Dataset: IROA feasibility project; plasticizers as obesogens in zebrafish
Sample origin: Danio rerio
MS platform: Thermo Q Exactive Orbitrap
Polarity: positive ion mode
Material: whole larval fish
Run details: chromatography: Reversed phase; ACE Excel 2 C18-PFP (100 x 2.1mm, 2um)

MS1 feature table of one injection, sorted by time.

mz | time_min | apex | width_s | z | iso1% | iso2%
73.532 | 9.94 | 7.0e4 | 3 | - | - | -
102.062 | 9.95 | 8.2e4 | 5 | - | - | -
327.217 | 9.95 | 6.5e4 | 2 | - | - | -
325.124 | 9.95 | 5.3e4 | 3 | - | - | -
255.121 | 9.95 | 4.8e4 | 3 | - | - | -
143.064 | 9.95 | 4.7e4 | 2 | - | - | -
223.169 | 9.96 | 2.5e5 | 4 | 1 | 17 | -
263.162 | 9.96 | 1.3e5 | 3 | - | - | -
337.161 | 9.96 | 4.5e4 | 2 | - | - | -
89.507 | 9.96 | 1.8e5 | 6 | - | - | -
205.158 | 9.97 | 7.6e4 | 4 | 1 | 15 | -
349.140 | 9.97 | 5.7e4 | 2 | - | - | -
385.183 | 9.97 | 4.1e4 | 3 | - | - | -
82.022 | 9.97 | 1.8e5 | 4 | - | - | -
293.076 | 9.97 | 1.6e5 | 2 | 1 | 13 | -
83.037 | 9.98 | 6.6e4 | 6 | - | - | -
222.146 | 9.98 | 6.1e4 | 8 | - | - | -
152.016 | 9.98 | 6.8e4 | 6 | - | - | -
295.151 | 9.99 | 6.2e4 | 2 | - | - | -
113.036 | 10.00 | 9.5e4 | 4 | - | - | -
200.164 | 10.00 | 9.0e4 | 8 | - | - | -
159.530 | 10.01 | 1.0e5 | 3 | - | - | -
90.506 | 10.01 | 5.5e4 | 3 | - | - | -
277.027 | 10.01 | 4.9e4 | 3 | - | - | -
401.100 | 10.01 | 1.5e5 | 2 | 1 | 14 | -
141.518 | 10.01 | 1.5e5 | 3 | - | - | -
385.606 | 10.01 | 1.3e5 | 2 | 2 | 37 | -
346.069 | 10.01 | 1.2e5 | 3 | 1 | 15 | -
143.031 | 10.01 | 9.0e4 | 3 | - | - | -
441.671 | 10.01 | 8.5e4 | 2 | 2 | 42 | -
221.093 | 10.01 | 7.7e4 | 2 | - | - | -
221.568 | 10.01 | 5.0e4 | 2 | - | - | -
168.536 | 10.01 | 4.6e4 | 2 | - | - | -
84.057 | 10.01 | 4.5e4 | 3 | - | - | -
607.223 | 10.01 | 3.4e5 | 2 | 1 | 35 | 6
172.057 | 10.01 | 2.4e5 | 3 | 2 | 19 | -
160.550 | 10.01 | 2.0e5 | 2 | 2 | 24 | -
201.054 | 10.01 | 1.9e5 | 2 | 2 | 24 | -
326.096 | 10.01 | 1.7e5 | 2 | 1 | 18 | -
151.112 | 10.01 | 1.7e5 | 23 | - | - | -
91.054 | 10.01 | 1.3e5 | 2 | - | - | -
882.337 | 10.01 | 1.3e5 | 2 | 1 | 72 | -
108.536 | 10.01 | 1.1e5 | 3 | - | - | -
118.065 | 10.01 | 1.1e5 | 2 | - | - | -
121.065 | 10.01 | 1.0e5 | 2 | - | - | -
164.028 | 10.01 | 9.5e4 | 2 | - | - | -
77.038 | 10.01 | 9.1e4 | 2 | - | - | -
120.056 | 10.01 | 6.4e4 | 3 | - | - | -
152.036 | 10.01 | 5.8e4 | 2 | - | - | -
186.149 | 10.01 | 5.1e4 | 11 | - | - | -
98.097 | 10.01 | 4.8e4 | 3 | - | - | -
164.047 | 10.01 | 4.7e4 | 3 | - | - | -
137.096 | 10.01 | 4.0e4 | 7 | - | - | -
305.044 | 10.02 | 2.3e5 | 3 | - | - | -
107.049 | 10.02 | 2.3e5 | 2 | - | - | -
152.561 | 10.02 | 2.1e5 | 2 | 2 | 26 | -
131.031 | 10.02 | 2.1e5 | 3 | - | - | -
248.052 | 10.02 | 2.0e5 | 2 | - | - | -
357.574 | 10.02 | 1.8e5 | 2 | 2 | 33 | -
139.018 | 10.02 | 1.8e5 | 174 | - | - | -
361.105 | 10.02 | 1.8e5 | 3 | - | - | -
320.089 | 10.02 | 1.5e5 | 2 | 1 | 24 | -
585.238 | 10.02 | 1.3e5 | 2 | 1 | 30 | -
327.192 | 10.02 | 1.3e5 | 3 | - | - | -
413.639 | 10.02 | 1.2e5 | 2 | 2 | 39 | -
175.536 | 10.02 | 1.1e5 | 3 | - | - | -
501.155 | 10.02 | 1.1e5 | 2 | - | - | -
582.235 | 10.02 | 9.8e4 | 1 | 2 | 50 | -
402.131 | 10.02 | 9.7e4 | 3 | - | - | -
140.538 | 10.02 | 9.2e4 | 3 | - | - | -
155.023 | 10.02 | 8.6e4 | 3 | - | - | -
563.260 | 10.02 | 7.4e4 | 1 | 1 | 12 | -
181.825 | 10.02 | 7.2e4 | 2 | - | - | -
143.555 | 10.02 | 6.2e4 | 3 | - | - | -
323.054 | 10.02 | 6.1e4 | 3 | - | - | -
377.078 | 10.02 | 5.0e4 | 2 | - | - | -
261.054 | 10.02 | 5.0e4 | 2 | - | - | -
182.341 | 10.02 | 4.9e4 | 2 | - | - | -
247.041 | 10.02 | 4.3e4 | 1 | - | - | -
111.541 | 10.02 | 3.2e5 | 4 | - | - | -
150.523 | 10.02 | 2.1e5 | 3 | - | - | -
601.208 | 10.02 | 1.7e5 | 3 | 1 | 34 | -
132.512 | 10.02 | 1.3e5 | 3 | - | - | -
208.060 | 10.02 | 1.2e5 | 2 | - | - | -
194.052 | 10.02 | 1.2e5 | 3 | - | - | -
164.069 | 10.02 | 9.8e4 | 3 | - | - | -
273.075 | 10.02 | 9.5e4 | 2 | 2 | 42 | -
366.084 | 10.02 | 7.7e4 | 3 | - | - | -
246.046 | 10.02 | 6.1e4 | 2 | - | - | -
445.089 | 10.02 | 6.0e4 | 2 | - | - | -
629.204 | 10.02 | 5.9e4 | 2 | 1 | 24 | -
133.101 | 10.02 | 5.7e4 | 20 | - | - | -
489.081 | 10.02 | 4.8e4 | 2 | - | - | -
137.059 | 10.02 | 4.6e4 | 2 | - | - | -
131.523 | 10.02 | 4.6e4 | 3 | - | - | -
165.550 | 10.02 | 6.4e4 | 2 | - | - | -
311.146 | 10.03 | 4.4e4 | 2 | - | - | -
379.117 | 10.03 | 6.4e4 | 3 | - | - | -
205.097 | 10.03 | 4.5e4 | 2 | - | - | -
169.122 | 10.03 | 1.7e5 | 22 | 1 | 16 | -
